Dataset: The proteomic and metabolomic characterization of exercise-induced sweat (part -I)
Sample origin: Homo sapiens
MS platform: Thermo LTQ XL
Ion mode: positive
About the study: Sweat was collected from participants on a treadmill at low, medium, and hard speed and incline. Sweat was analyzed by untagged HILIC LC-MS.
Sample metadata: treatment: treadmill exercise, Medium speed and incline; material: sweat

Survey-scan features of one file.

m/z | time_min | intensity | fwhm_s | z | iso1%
87.092 | 0.10 | 1.5e5 | 3 | - | -
186.872 | 0.13 | 1.5e5 | 1 | - | -
116.070 | 0.18 | 1.5e5 | 2 | - | -
124.087 | 0.24 | 1.5e5 | 23 | - | -
186.868 | 0.29 | 1.4e5 | 2 | - | -
87.091 | 0.37 | 1.5e5 | 3 | - | -
186.874 | 0.38 | 1.8e5 | 2 | - | -
186.870 | 0.40 | 1.3e5 | 2 | - | -
186.868 | 0.45 | 1.6e5 | 2 | - | -
523.324 | 0.54 | 2.6e5 | 2 | - | -
186.871 | 0.54 | 1.7e5 | 2 | - | -
518.367 | 0.54 | 3.4e5 | 1 | - | -
352.160 | 0.56 | 3.2e5 | 2 | - | -
350.327 | 0.56 | 2.6e5 | 2 | - | -
322.296 | 0.56 | 3.6e5 | 2 | - | -
349.295 | 0.56 | 1.6e5 | 1 | - | -
305.268 | 0.56 | 1.5e5 | 2 | - | -
410.345 | 0.57 | 1.7e5 | 1 | - | -
291.216 | 0.57 | 3.5e5 | 1 | - | -
366.286 | 0.57 | 6.8e5 | 1 | - | -
359.183 | 0.57 | 4.4e5 | 1 | - | -
308.243 | 0.57 | 3.0e5 | 1 | - | -
338.254 | 0.58 | 8.0e6 | 1 | 1 | 18
321.227 | 0.58 | 3.6e6 | 1 | 1 | 17
343.209 | 0.58 | 1.4e6 | 1 | - | -
382.280 | 0.58 | 4.7e5 | 1 | - | -
233.174 | 0.58 | 4.4e5 | 1 | - | -
335.219 | 0.58 | 3.5e5 | 1 | - | -
163.132 | 0.58 | 1.8e5 | 2 | - | -
500.379 | 0.58 | 1.4e6 | 1 | 1 | 27
463.266 | 0.58 | 3.1e5 | 1 | - | -
442.337 | 0.58 | 5.1e6 | 1 | 1 | 22
447.293 | 0.58 | 6.3e5 | 1 | 1 | 24
425.311 | 0.58 | 2.3e5 | 2 | - | -
384.295 | 0.59 | 9.6e6 | 2 | 1 | 20
367.269 | 0.59 | 3.0e6 | 2 | 1 | 22
389.250 | 0.59 | 2.4e6 | 2 | 1 | 25
207.159 | 0.59 | 3.1e5 | 1 | - | -
354.285 | 0.59 | 8.3e5 | 2 | 1 | 22
405.224 | 0.59 | 4.2e5 | 2 | - | -
309.227 | 0.60 | 2.1e7 | 2 | 1 | 17
326.254 | 0.60 | 1.4e7 | 2 | 1 | 17
331.209 | 0.60 | 6.2e6 | 2 | 1 | 17
347.183 | 0.60 | 1.1e6 | 2 | 1 | 14
175.133 | 0.60 | 1.5e5 | 2 | - | -
251.185 | 0.61 | 3.5e7 | 2 | 1 | 14
273.167 | 0.61 | 9.4e6 | 2 | 1 | 13
268.212 | 0.61 | 5.5e6 | 2 | 1 | 13
296.243 | 0.61 | 8.4e5 | 2 | - | -
117.091 | 0.61 | 1.7e5 | 2 | - | -
289.141 | 0.61 | 6.8e5 | 3 | - | -
62.797 | 0.61 | 1.3e5 | 2 | - | -
193.143 | 0.62 | 8.1e5 | 2 | - | -
427.266 | 0.62 | 1.6e5 | 1 | - | -
215.125 | 0.62 | 1.3e6 | 2 | 1 | 12
210.170 | 0.62 | 3.7e5 | 2 | - | -
432.280 | 0.65 | 2.1e6 | 1 | 1 | 18
520.332 | 0.65 | 8.2e5 | 1 | - | -
283.175 | 0.65 | 4.6e5 | 1 | - | -
388.254 | 0.65 | 2.2e6 | 1 | 1 | 19
344.228 | 0.65 | 2.0e6 | 1 | 1 | 17
195.123 | 0.65 | 1.7e6 | 1 | - | -
300.202 | 0.65 | 1.4e6 | 1 | - | -
476.305 | 0.65 | 1.3e6 | 1 | 1 | 26
239.149 | 0.65 | 1.2e6 | 1 | - | -
256.175 | 0.65 | 1.0e6 | 1 | - | -
212.149 | 0.65 | 7.3e5 | 1 | - | -
217.104 | 0.65 | 7.3e5 | 1 | - | -
284.331 | 0.65 | 5.9e5 | 1 | - | -
368.425 | 0.65 | 4.3e5 | 1 | - | -
261.131 | 0.65 | 3.3e5 | 2 | - | -
445.287 | 0.65 | 3.1e5 | 1 | - | -
453.209 | 0.65 | 2.5e5 | 1 | - | -
305.156 | 0.65 | 2.4e5 | 1 | - | -
144.982 | 0.66 | 4.1e5 | 1 | - | -
393.209 | 0.66 | 2.1e5 | 1 | - | -
146.980 | 0.66 | 2.0e5 | 1 | - | -
230.248 | 0.66 | 7.1e5 | 1 | - | -
240.181 | 0.66 | 2.4e5 | 2 | - | -
349.184 | 0.66 | 1.9e5 | 2 | - | -
130.159 | 0.66 | 1.6e6 | 1 | - | -
185.128 | 0.66 | 1.5e5 | 2 | - | -
267.194 | 0.66 | 1.4e7 | 1 | 1 | 21
284.206 | 0.66 | 1.8e5 | 2 | - | -
107.966 | 0.68 | 1.4e5 | 2 | - | -
268.208 | 0.71 | 6.7e5 | 3 | - | -
87.091 | 0.71 | 1.3e5 | 11 | - | -
215.125 | 0.71 | 1.4e5 | 2 | - | -
389.251 | 0.72 | 2.1e5 | 4 | - | -
347.182 | 0.72 | 1.9e5 | 2 | - | -
289.141 | 0.72 | 1.5e5 | 6 | - | -
186.884 | 0.77 | 1.4e5 | 3 | - | -
139.050 | 0.77 | 2.8e6 | 3 | 1 | 7
121.039 | 0.78 | 2.6e5 | 3 | - | -
347.184 | 0.79 | 2.1e5 | 3 | - | -
144.982 | 0.81 | 1.3e5 | 6 | - | -
347.182 | 0.82 | 1.3e5 | 1 | - | -
124.087 | 0.83 | 1.3e5 | 6 | - | -
116.070 | 0.85 | 1.4e5 | 2 | - | -
331.209 | 0.86 | 8.1e5 | 3 | - | -
